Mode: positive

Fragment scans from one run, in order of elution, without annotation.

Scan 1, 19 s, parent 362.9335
• 80.948,9
• 82.945,4
• 96.922,4
• 135.003,100
• 164.920,10
• 169.986,14
• 171.982,4
• 185.960,5
• 191.041,12
• 194.022,20
• 304.975,4

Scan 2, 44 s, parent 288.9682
• 84.960,16
• 90.977,58
• 164.986,9
• 182.997,26
• 185.012,11
• 220.906,8
• 220.935,9
• 227.024,13
• 227.201,25
• 237.909,27
• 245.035,9
• 266.911,9
• 276.185,9
• 288.968,100

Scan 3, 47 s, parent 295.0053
• 130.065,7
• 148.991,6
• 167.002,41
• 169.017,11
• 185.012,95
• 187.028,7
• 203.023,10
• 230.964,13
• 248.974,100
• 266.984,86
• 267.987,3
• 271.990,6
• 284.996,8
• 290.002,7

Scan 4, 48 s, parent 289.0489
• 56.965,5
• 84.960,4
• 174.023,6
• 192.033,11
• 206.049,3
• 215.049,6
• 217.065,18
• 235.075,12
• 243.044,7
• 248.975,5
• 261.054,100
• 262.059,6
• 266.984,5
• 279.065,38

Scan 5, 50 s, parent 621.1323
• 132.081,42
• 167.003,8
• 248.974,32
• 261.054,100
• 279.066,32
• 285.971,8
• 329.161,8
• 372.022,33
• 390.031,9
• 417.042,67
• 418.033,8
• 420.292,8
• 435.053,34
• 448.289,8

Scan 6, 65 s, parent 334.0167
• 147.112,11
• 178.017,17
• 180.034,17
• 188.070,4
• 196.029,20
• 198.043,18
• 206.013,16
• 224.023,85
• 242.034,18
• 269.975,5
• 287.984,100
• 288.986,4
• 305.995,42
• 311.000,5

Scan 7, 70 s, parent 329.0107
• 178.017,9
• 180.033,9
• 196.029,10
• 198.044,8
• 206.014,23
• 214.213,7
• 224.002,11
• 224.022,84
• 242.033,30
• 275.009,8
• 278.017,8
• 287.985,100
• 305.996,38
• 311.000,11

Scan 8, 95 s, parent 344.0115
• 85.087,7
• 90.955,6
• 170.027,6
• 205.017,8
• 223.028,100
• 232.927,7
• 241.038,50
• 242.072,5
• 250.940,6
• 302.984,89
• 320.995,53

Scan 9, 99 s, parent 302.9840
• 205.017,22
• 223.028,100
• 241.038,41
• 302.985,38

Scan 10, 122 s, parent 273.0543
• 84.959,10
• 96.984,10
• 128.973,18
• 146.984,9
• 176.938,5
• 188.038,12
• 204.932,10
• 206.049,100
• 224.060,35
• 232.028,9
• 232.928,37
• 250.038,59
• 250.939,20
• 268.049,91

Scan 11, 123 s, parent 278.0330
• 96.983,3
• 128.973,12
• 156.011,3
• 177.022,7
• 188.038,9
• 206.049,80
• 210.071,6
• 212.066,20
• 213.923,12
• 224.059,23
• 232.026,11
• 250.038,60
• 268.049,100
• 269.052,6

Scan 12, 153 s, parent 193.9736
• 58.066,31
• 107.049,4
• 135.044,100
